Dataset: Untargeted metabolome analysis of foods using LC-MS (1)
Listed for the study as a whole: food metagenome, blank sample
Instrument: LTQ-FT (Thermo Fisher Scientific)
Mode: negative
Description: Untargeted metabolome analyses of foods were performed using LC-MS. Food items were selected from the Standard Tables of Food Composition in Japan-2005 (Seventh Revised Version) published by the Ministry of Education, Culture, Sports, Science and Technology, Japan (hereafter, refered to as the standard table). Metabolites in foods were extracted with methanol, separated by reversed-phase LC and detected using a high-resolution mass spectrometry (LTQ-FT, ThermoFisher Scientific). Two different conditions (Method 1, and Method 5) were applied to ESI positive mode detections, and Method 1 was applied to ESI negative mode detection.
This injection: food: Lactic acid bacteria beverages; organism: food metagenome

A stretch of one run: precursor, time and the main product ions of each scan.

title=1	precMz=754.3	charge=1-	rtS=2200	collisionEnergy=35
MZ | norm. int.
256.3 | 0.026
339.2 | 0.023
369.2 | 0.123
417.3 | 0.109
467.5 | 0.049
497.4 | 0.306
509.4 | 0.070
527.3 | 1.000
626.6 | 0.050
656.4 | 0.868
736.2 | 0.032
//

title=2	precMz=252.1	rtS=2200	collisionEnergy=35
MZ | norm. int.
88.0 | 0.203
119.0 | 0.187
145.9 | 0.197
163.0 | 0.105
180.0 | 0.151
208.1 | 1.000
234.1 | 0.036
//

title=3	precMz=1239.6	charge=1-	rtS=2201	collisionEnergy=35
MZ | norm. int.
719.4 | 0.037
1088.5 | 0.041
1106.6 | 0.060
1124.5 | 0.062
1168.6 | 0.023
1186.6 | 0.151
1203.6 | 0.756
1204.7 | 0.071
1220.9 | 0.114
1221.6 | 1.000
1222.7 | 0.027
//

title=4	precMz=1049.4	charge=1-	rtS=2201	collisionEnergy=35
MZ | norm. int.
524.3 | 0.092
789.3 | 0.164
931.5 | 0.022
975.6 | 0.028
983.4 | 0.024
1001.4 | 0.460
1018.9 | 0.099
1019.6 | 1.000
1031.5 | 0.055
1032.3 | 0.027
//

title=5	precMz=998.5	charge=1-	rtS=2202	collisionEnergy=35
MZ | norm. int.
852.6 | 0.039
864.7 | 0.040
865.6 | 0.062
882.5 | 0.131
931.5 | 0.046
949.5 | 0.245
950.5 | 0.082
961.6 | 0.096
962.5 | 0.092
967.5 | 0.225
968.6 | 0.046
979.5 | 1.000
980.5 | 0.444
981.5 | 0.060
//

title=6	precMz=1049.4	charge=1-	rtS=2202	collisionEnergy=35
MZ | norm. int.
524.3 | 0.117
548.3 | 0.038
771.3 | 0.023
789.4 | 0.154
904.5 | 0.026
930.4 | 0.021
983.5 | 0.026
1001.4 | 0.411
1013.4 | 0.022
1019.0 | 0.171
1019.6 | 1.000
1031.6 | 0.116
//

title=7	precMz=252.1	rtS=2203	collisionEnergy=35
MZ | norm. int.
87.9 | 0.176
119.0 | 0.158
146.0 | 0.160
163.0 | 0.108
180.1 | 0.173
208.1 | 1.000
234.2 | 0.029
//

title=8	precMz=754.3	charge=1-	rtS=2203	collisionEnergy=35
MZ | norm. int.
369.3 | 0.137
370.3 | 0.065
417.3 | 0.128
418.4 | 0.038
467.3 | 0.039
497.3 | 0.290
498.2 | 0.170
509.4 | 0.052
527.3 | 1.000
528.4 | 0.661
626.5 | 0.059
656.3 | 0.807
657.3 | 0.608
737.4 | 0.037
//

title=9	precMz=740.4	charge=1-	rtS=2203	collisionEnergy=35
MZ | norm. int.
241.3 | 0.027
340.3 | 0.140
397.3 | 0.105
398.2 | 0.041
415.3 | 0.201
469.3 | 0.137
494.5 | 0.020
526.3 | 0.074
544.4 | 1.000
549.5 | 0.028
593.4 | 0.247
611.4 | 0.704
722.5 | 0.675
//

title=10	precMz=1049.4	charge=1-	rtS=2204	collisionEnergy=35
MZ | norm. int.
524.4 | 0.069
789.3 | 0.150
819.3 | 0.025
931.5 | 0.025
983.4 | 0.034
1001.4 | 0.415
1002.2 | 0.020
1019.4 | 1.000
1031.5 | 0.083
1032.4 | 0.029
//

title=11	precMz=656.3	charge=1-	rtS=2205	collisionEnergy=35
MZ | norm. int.
211.1 | 0.022
229.1 | 0.059
269.1 | 0.038
497.4 | 0.048
509.4 | 0.045
527.4 | 1.000
594.4 | 0.029
612.5 | 0.027
626.5 | 0.162
638.5 | 0.325
//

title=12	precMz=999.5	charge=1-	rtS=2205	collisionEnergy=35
MZ | norm. int.
866.4 | 0.059
882.6 | 0.049
883.6 | 0.121
884.5 | 0.132
932.6 | 0.053
950.6 | 0.193
951.6 | 0.223
962.6 | 0.115
963.5 | 0.153
968.6 | 0.196
969.5 | 0.163
980.5 | 0.897
981.5 | 1.000
982.4 | 0.244
//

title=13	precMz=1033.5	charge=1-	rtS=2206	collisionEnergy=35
MZ | norm. int.
755.4 | 0.024
772.8 | 0.024
773.4 | 0.207
888.6 | 0.049
918.5 | 0.027
967.3 | 0.024
985.4 | 0.425
1002.2 | 0.026
1003.5 | 1.000
1011.3 | 0.070
1015.4 | 0.235
1016.5 | 0.025
//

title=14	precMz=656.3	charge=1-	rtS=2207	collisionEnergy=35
MZ | norm. int.
211.2 | 0.033
229.1 | 0.059
269.1 | 0.041
479.4 | 0.022
497.4 | 0.050
509.5 | 0.056
527.3 | 1.000
626.3 | 0.172
638.5 | 0.375
//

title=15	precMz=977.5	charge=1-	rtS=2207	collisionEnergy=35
MZ | norm. int.
858.5 | 0.106
871.5 | 0.144
876.6 | 0.105
885.5 | 0.141
903.6 | 0.170
915.4 | 0.738
928.5 | 0.128
929.5 | 0.298
933.5 | 0.705
941.5 | 0.210
942.5 | 0.106
947.6 | 0.511
958.5 | 0.407
959.5 | 1.000
//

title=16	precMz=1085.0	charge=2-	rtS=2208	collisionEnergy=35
MZ | norm. int.
443.5 | 0.184
871.6 | 0.282
898.6 | 0.197
922.6 | 0.305
984.1 | 0.453
984.7 | 0.456
1460.7 | 1.000
1461.7 | 0.684
1736.0 | 0.254
1736.9 | 0.166
1779.8 | 0.952
1780.9 | 0.571
1782.1 | 0.236
1910.0 | 0.179
//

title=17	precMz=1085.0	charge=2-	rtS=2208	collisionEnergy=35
MZ | norm. int.
586.5 | 0.125
871.7 | 0.182
898.6 | 0.198
922.7 | 0.370
984.3 | 0.583
1460.7 | 1.000
1461.8 | 0.233
1735.8 | 0.192
1779.8 | 0.740
1780.7 | 0.366
1798.1 | 0.117
1908.9 | 0.162
1909.7 | 0.174
1931.7 | 0.157
//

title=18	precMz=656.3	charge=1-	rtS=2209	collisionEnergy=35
MZ | norm. int.
211.1 | 0.028
229.2 | 0.064
269.1 | 0.044
497.4 | 0.053
509.5 | 0.048
527.4 | 1.000
594.5 | 0.029
626.4 | 0.198
638.4 | 0.393
//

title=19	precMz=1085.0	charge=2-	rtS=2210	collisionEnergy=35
MZ | norm. int.
871.7 | 0.177
922.5 | 0.382
923.5 | 0.174
984.3 | 0.735
1460.7 | 1.000
1461.6 | 0.592
1462.7 | 0.165
1583.7 | 0.198
1779.8 | 0.770
1780.8 | 0.598
1798.0 | 0.158
1908.9 | 0.194
1971.9 | 0.428
1974.9 | 0.217
//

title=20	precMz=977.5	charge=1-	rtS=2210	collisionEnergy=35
MZ | norm. int.
858.4 | 0.117
871.5 | 0.190
885.6 | 0.188
889.5 | 0.099
897.5 | 0.156
903.6 | 0.150
915.5 | 0.757
928.7 | 0.157
929.5 | 0.266
933.4 | 0.802
941.6 | 0.178
947.6 | 0.513
958.5 | 0.386
959.5 | 1.000
//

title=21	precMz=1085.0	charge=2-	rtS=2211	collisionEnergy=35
MZ | norm. int.
871.6 | 0.266
898.6 | 0.237
922.5 | 0.649
984.2 | 0.971
994.5 | 0.131
1005.6 | 0.137
1054.2 | 0.185
1460.6 | 1.000
1461.7 | 0.470
1736.1 | 0.331
1779.8 | 0.923
1780.9 | 0.585
1908.8 | 0.236
1909.9 | 0.194
//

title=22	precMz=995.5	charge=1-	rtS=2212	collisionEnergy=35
MZ | norm. int.
621.5 | 0.029
819.7 | 0.025
850.6 | 0.090
862.5 | 0.028
863.6 | 0.059
880.5 | 0.205
929.5 | 0.061
947.5 | 0.296
948.4 | 0.036
959.5 | 0.147
960.6 | 0.083
965.5 | 0.249
977.6 | 1.000
978.6 | 0.275
//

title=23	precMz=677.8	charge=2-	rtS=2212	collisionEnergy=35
MZ | norm. int.
525.4 | 0.256
561.2 | 0.291
604.8 | 0.245
613.5 | 1.000
617.1 | 0.983
626.0 | 0.694
654.0 | 0.494
660.1 | 0.447
662.9 | 0.338
663.5 | 0.170
668.9 | 0.607
669.5 | 0.205
830.4 | 0.714
1234.5 | 0.228
//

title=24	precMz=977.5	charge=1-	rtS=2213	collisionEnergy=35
MZ | norm. int.
841.6 | 0.100
871.4 | 0.167
885.5 | 0.171
897.5 | 0.115
903.6 | 0.150
915.4 | 0.768
928.5 | 0.121
929.5 | 0.263
933.5 | 0.803
941.6 | 0.161
946.9 | 0.151
947.6 | 0.438
958.5 | 0.349
959.5 | 1.000
//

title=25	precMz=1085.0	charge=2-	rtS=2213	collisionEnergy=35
MZ | norm. int.
443.4 | 0.162
922.6 | 0.533
923.7 | 0.247
984.0 | 0.481
984.6 | 0.604
1460.6 | 1.000
1461.7 | 0.623
1462.7 | 0.182
1736.8 | 0.221
1779.7 | 0.770
1780.7 | 0.673
1781.7 | 0.180
1908.6 | 0.237
1909.8 | 0.159
//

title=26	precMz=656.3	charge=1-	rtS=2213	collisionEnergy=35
MZ | norm. int.
211.1 | 0.022
229.1 | 0.072
269.1 | 0.044
497.4 | 0.039
509.4 | 0.041
527.4 | 1.000
528.4 | 0.464
626.4 | 0.181
627.3 | 0.111
638.4 | 0.363
639.5 | 0.171
//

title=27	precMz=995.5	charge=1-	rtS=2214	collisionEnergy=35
MZ | norm. int.
654.5 | 0.026
819.5 | 0.032
850.6 | 0.100
862.5 | 0.039
863.5 | 0.054
880.6 | 0.201
929.5 | 0.069
947.5 | 0.327
948.6 | 0.044
959.4 | 0.142
960.5 | 0.060
965.6 | 0.249
977.5 | 1.000
978.5 | 0.256
//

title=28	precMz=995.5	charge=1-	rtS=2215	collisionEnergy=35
MZ | norm. int.
850.6 | 0.065
863.5 | 0.100
880.5 | 0.192
881.5 | 0.078
947.6 | 0.250
948.5 | 0.185
959.5 | 0.131
960.5 | 0.124
961.6 | 0.049
965.5 | 0.230
966.7 | 0.111
977.5 | 1.000
978.5 | 0.790
979.5 | 0.152
//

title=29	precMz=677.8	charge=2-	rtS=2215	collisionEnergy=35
MZ | norm. int.
525.4 | 0.274
577.0 | 0.198
604.7 | 0.346
613.4 | 0.605
614.0 | 0.176
617.1 | 1.000
626.1 | 0.463
654.1 | 0.442
659.8 | 0.167
660.5 | 0.249
663.1 | 0.407
669.0 | 0.658
830.4 | 0.588
1234.6 | 0.234
//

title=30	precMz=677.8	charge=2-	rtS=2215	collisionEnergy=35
MZ | norm. int.
525.3 | 0.341
561.2 | 0.217
577.1 | 0.208
604.6 | 0.265
613.6 | 1.000
617.1 | 0.923
626.1 | 0.698
654.1 | 0.487
660.2 | 0.334
663.1 | 0.433
668.9 | 0.818
669.6 | 0.320
830.4 | 0.581
831.5 | 0.182
//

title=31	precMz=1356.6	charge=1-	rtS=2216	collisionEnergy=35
MZ | norm. int.
701.4 | 0.145
830.4 | 0.490
1025.5 | 0.158
1122.5 | 0.421
1154.6 | 0.300
1191.5 | 0.156
1209.6 | 0.361
1210.5 | 0.222
1227.5 | 0.880
1308.6 | 0.164
1321.6 | 0.171
1326.6 | 0.227
1338.5 | 1.000
1339.5 | 0.679
//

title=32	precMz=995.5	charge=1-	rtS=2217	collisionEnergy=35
MZ | norm. int.
621.5 | 0.028
819.5 | 0.030
850.6 | 0.085
862.6 | 0.028
863.6 | 0.074
880.7 | 0.192
929.5 | 0.052
947.5 | 0.298
948.6 | 0.033
959.5 | 0.134
960.6 | 0.060
965.5 | 0.249
977.5 | 1.000
978.5 | 0.280
//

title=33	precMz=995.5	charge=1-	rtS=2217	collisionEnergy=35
MZ | norm. int.
819.6 | 0.046
850.6 | 0.096
863.4 | 0.088
880.5 | 0.205
881.6 | 0.123
947.5 | 0.273
948.5 | 0.226
959.5 | 0.090
960.5 | 0.149
965.5 | 0.267
966.7 | 0.143
977.5 | 1.000
978.5 | 0.857
979.6 | 0.171
//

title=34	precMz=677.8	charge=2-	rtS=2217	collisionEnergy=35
MZ | norm. int.
525.3 | 0.293
604.3 | 0.179
605.0 | 0.182
613.5 | 1.000
617.0 | 0.942
626.0 | 0.515
654.1 | 0.455
659.8 | 0.179
660.6 | 0.288
663.0 | 0.529
669.0 | 0.696
830.5 | 0.549
831.5 | 0.195
1234.4 | 0.213
//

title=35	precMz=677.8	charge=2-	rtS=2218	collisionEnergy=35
MZ | norm. int.
525.4 | 0.359
577.2 | 0.240
604.6 | 0.224
608.1 | 0.198
613.5 | 1.000
617.0 | 0.972
626.1 | 0.522
654.0 | 0.342
660.1 | 0.242
663.1 | 0.550
668.8 | 0.636
669.4 | 0.480
830.4 | 0.542
831.4 | 0.203
//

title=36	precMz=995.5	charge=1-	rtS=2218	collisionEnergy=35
MZ | norm. int.
851.5 | 0.053
864.5 | 0.060
881.5 | 0.134
882.6 | 0.077
930.4 | 0.033
948.5 | 0.263
949.5 | 0.137
960.5 | 0.107
961.5 | 0.108
966.5 | 0.225
967.6 | 0.072
978.6 | 1.000
979.5 | 0.615
980.5 | 0.115
//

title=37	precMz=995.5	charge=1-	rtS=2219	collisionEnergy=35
MZ | norm. int.
850.6 | 0.069
863.5 | 0.074
880.5 | 0.204
881.7 | 0.094
929.5 | 0.061
947.5 | 0.311
948.5 | 0.170
959.6 | 0.120
960.5 | 0.133
965.6 | 0.242
966.6 | 0.112
977.5 | 1.000
978.5 | 0.801
979.6 | 0.131
//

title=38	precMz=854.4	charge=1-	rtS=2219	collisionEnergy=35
MZ | norm. int.
340.4 | 0.088
384.4 | 0.045
468.5 | 0.039
469.5 | 0.120
494.4 | 0.039
512.5 | 0.133
641.5 | 0.112
663.5 | 0.073
707.4 | 0.301
708.6 | 0.048
725.5 | 1.000
763.8 | 0.081
836.4 | 0.414
837.6 | 0.194
//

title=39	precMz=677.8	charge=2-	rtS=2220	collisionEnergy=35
MZ | norm. int.
525.4 | 0.339
561.2 | 0.219
577.0 | 0.241
605.1 | 0.239
613.6 | 1.000
617.1 | 0.932
626.0 | 0.703
654.1 | 0.519
660.2 | 0.247
663.1 | 0.628
668.8 | 0.776
669.5 | 0.665
830.4 | 0.599
831.4 | 0.189
//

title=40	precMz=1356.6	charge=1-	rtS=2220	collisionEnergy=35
MZ | norm. int.
830.5 | 0.510
1025.5 | 0.157
1104.5 | 0.137
1122.5 | 0.404
1154.5 | 0.322
1209.5 | 0.323
1210.6 | 0.249
1227.5 | 1.000
1308.6 | 0.157
1320.5 | 0.172
1321.5 | 0.164
1326.7 | 0.267
1338.5 | 0.866
1339.6 | 0.794
//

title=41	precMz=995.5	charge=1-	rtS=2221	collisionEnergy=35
MZ | norm. int.
851.6 | 0.051
864.4 | 0.068
881.5 | 0.175
898.2 | 0.088
930.6 | 0.061
948.5 | 0.294
949.6 | 0.117
960.5 | 0.127
961.5 | 0.120
966.6 | 0.211
967.6 | 0.065
978.6 | 1.000
979.5 | 0.641
980.6 | 0.069
//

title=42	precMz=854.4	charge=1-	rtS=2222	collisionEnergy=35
MZ | norm. int.
340.3 | 0.093
384.3 | 0.030
469.4 | 0.092
494.3 | 0.030
512.4 | 0.109
641.4 | 0.102
663.6 | 0.077
707.5 | 0.280
708.5 | 0.076
725.5 | 1.000
740.5 | 0.034
763.8 | 0.073
836.4 | 0.387
837.4 | 0.178
//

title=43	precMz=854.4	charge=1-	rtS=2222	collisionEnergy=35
MZ | norm. int.
340.3 | 0.077
384.3 | 0.053
469.3 | 0.124
512.4 | 0.133
641.4 | 0.119
663.5 | 0.045
707.4 | 0.350
708.4 | 0.177
725.5 | 1.000
726.6 | 0.350
740.5 | 0.046
836.5 | 0.427
837.5 | 0.314
838.5 | 0.088
//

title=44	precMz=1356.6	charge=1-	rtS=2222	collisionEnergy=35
MZ | norm. int.
830.4 | 0.388
1025.7 | 0.155
1122.4 | 0.450
1147.5 | 0.142
1154.6 | 0.278
1179.6 | 0.140
1209.5 | 0.239
1227.6 | 0.947
1308.7 | 0.148
1320.5 | 0.134
1321.5 | 0.225
1326.6 | 0.189
1338.5 | 1.000
1339.6 | 0.680
//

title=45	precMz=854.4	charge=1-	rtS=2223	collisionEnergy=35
MZ | norm. int.
469.3 | 0.062
470.3 | 0.083
512.3 | 0.062
513.4 | 0.115
642.4 | 0.095
707.6 | 0.069
708.5 | 0.287
709.5 | 0.115
725.5 | 0.180
726.5 | 1.000
727.6 | 0.285
837.5 | 0.427
838.5 | 0.360
839.6 | 0.081
//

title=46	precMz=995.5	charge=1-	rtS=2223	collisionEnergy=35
MZ | norm. int.
863.7 | 0.049
881.5 | 0.130
882.6 | 0.067
898.0 | 0.131
898.6 | 0.057
948.5 | 0.191
949.5 | 0.098
960.5 | 0.102
961.6 | 0.077
966.6 | 0.230
967.6 | 0.051
978.5 | 1.000
979.5 | 0.542
980.5 | 0.082
//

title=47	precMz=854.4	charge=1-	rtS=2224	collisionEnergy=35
MZ | norm. int.
340.4 | 0.072
384.3 | 0.046
469.3 | 0.082
494.4 | 0.030
512.4 | 0.103
641.4 | 0.101
663.5 | 0.056
707.4 | 0.242
708.5 | 0.051
725.4 | 1.000
740.5 | 0.030
763.7 | 0.041
836.4 | 0.327
837.6 | 0.205
//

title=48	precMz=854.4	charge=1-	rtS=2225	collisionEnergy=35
MZ | norm. int.
340.3 | 0.087
384.3 | 0.041
469.3 | 0.095
512.3 | 0.114
641.4 | 0.113
663.5 | 0.046
707.5 | 0.279
708.5 | 0.129
725.5 | 1.000
726.6 | 0.297
740.6 | 0.035
836.5 | 0.343
837.5 | 0.302
838.4 | 0.081
//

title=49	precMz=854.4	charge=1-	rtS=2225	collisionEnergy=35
MZ | norm. int.
470.4 | 0.060
512.4 | 0.066
513.5 | 0.072
642.4 | 0.101
664.5 | 0.047
707.7 | 0.050
708.5 | 0.242
709.5 | 0.138
725.5 | 0.187
726.5 | 1.000
727.5 | 0.259
837.5 | 0.365
838.5 | 0.338
839.5 | 0.077
//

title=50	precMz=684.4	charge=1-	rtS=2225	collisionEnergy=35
MZ | norm. int.
442.4 | 0.031
507.4 | 0.039
508.4 | 0.058
525.4 | 0.163
569.4 | 0.100
604.4 | 0.029
622.4 | 0.954
640.5 | 0.752
648.2 | 0.029
666.4 | 1.000
667.4 | 0.076
675.0 | 0.052
//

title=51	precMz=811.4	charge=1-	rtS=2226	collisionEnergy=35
MZ | norm. int.
652.5 | 0.044
688.5 | 0.041
692.5 | 0.033
696.4 | 0.113
705.4 | 0.081
710.4 | 0.027
732.3 | 0.163
749.4 | 0.468
750.5 | 0.020
767.5 | 0.396
775.9 | 0.024
776.5 | 0.219
793.4 | 1.000
794.5 | 0.104
//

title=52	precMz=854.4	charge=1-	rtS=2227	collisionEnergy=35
MZ | norm. int.
340.4 | 0.080
384.4 | 0.052
469.4 | 0.106
512.4 | 0.122
641.4 | 0.117
642.5 | 0.035
663.5 | 0.050
707.5 | 0.292
708.4 | 0.134
725.5 | 1.000
726.4 | 0.317
836.5 | 0.368
837.5 | 0.300
838.5 | 0.066
//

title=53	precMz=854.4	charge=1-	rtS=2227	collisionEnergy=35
MZ | norm. int.
340.3 | 0.065
469.4 | 0.061
470.4 | 0.057
513.4 | 0.104
642.5 | 0.095
707.6 | 0.093
708.5 | 0.266
709.5 | 0.115
725.6 | 0.204
726.5 | 1.000
727.5 | 0.235
837.4 | 0.431
838.5 | 0.315
839.5 | 0.063
//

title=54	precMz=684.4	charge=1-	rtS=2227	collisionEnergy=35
MZ | norm. int.
355.3 | 0.027
398.3 | 0.026
442.2 | 0.043
507.3 | 0.033
508.3 | 0.069
525.5 | 0.187
552.2 | 0.029
569.4 | 0.155
604.4 | 0.028
622.4 | 0.920
623.4 | 0.026
640.5 | 0.822
666.4 | 1.000
667.3 | 0.062
//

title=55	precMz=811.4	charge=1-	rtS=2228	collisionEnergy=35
MZ | norm. int.
652.4 | 0.045
688.6 | 0.053
696.4 | 0.099
705.5 | 0.065
732.4 | 0.142
749.4 | 0.454
767.5 | 0.331
776.4 | 0.242
793.4 | 1.000
794.5 | 0.080
//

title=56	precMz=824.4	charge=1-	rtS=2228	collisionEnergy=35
MZ | norm. int.
284.2 | 0.042
341.3 | 0.034
371.3 | 0.130
500.3 | 0.292
608.5 | 0.076
647.3 | 0.054
665.3 | 0.033
677.5 | 0.059
691.5 | 0.049
695.4 | 1.000
709.5 | 0.081
780.5 | 0.045
794.3 | 0.068
806.5 | 0.185
//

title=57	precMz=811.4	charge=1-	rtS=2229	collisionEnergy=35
MZ | norm. int.
652.5 | 0.058
688.4 | 0.061
692.4 | 0.023
696.4 | 0.108
705.5 | 0.085
710.4 | 0.020
732.4 | 0.189
749.4 | 0.462
750.4 | 0.030
767.5 | 0.355
776.3 | 0.251
793.4 | 1.000
794.5 | 0.101
//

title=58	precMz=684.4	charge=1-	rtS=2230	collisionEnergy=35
MZ | norm. int.
355.4 | 0.025
442.4 | 0.038
507.4 | 0.030
508.4 | 0.052
525.4 | 0.200
569.5 | 0.118
604.5 | 0.022
622.4 | 0.854
623.2 | 0.027
640.5 | 0.691
666.4 | 1.000
667.3 | 0.079
675.2 | 0.036
//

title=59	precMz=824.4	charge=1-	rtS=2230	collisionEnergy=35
MZ | norm. int.
341.3 | 0.060
371.3 | 0.161
500.4 | 0.360
597.4 | 0.035
608.5 | 0.072
647.4 | 0.043
665.5 | 0.052
677.5 | 0.078
691.4 | 0.032
695.5 | 1.000
709.6 | 0.056
794.5 | 0.069
805.8 | 0.026
806.6 | 0.179
//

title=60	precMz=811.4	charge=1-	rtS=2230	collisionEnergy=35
MZ | norm. int.
696.4 | 0.102
705.5 | 0.046
706.5 | 0.036
732.3 | 0.118
733.4 | 0.080
749.5 | 0.458
750.5 | 0.245
767.5 | 0.314
768.5 | 0.132
776.5 | 0.213
777.5 | 0.108
793.4 | 1.000
794.4 | 0.542
795.4 | 0.072
//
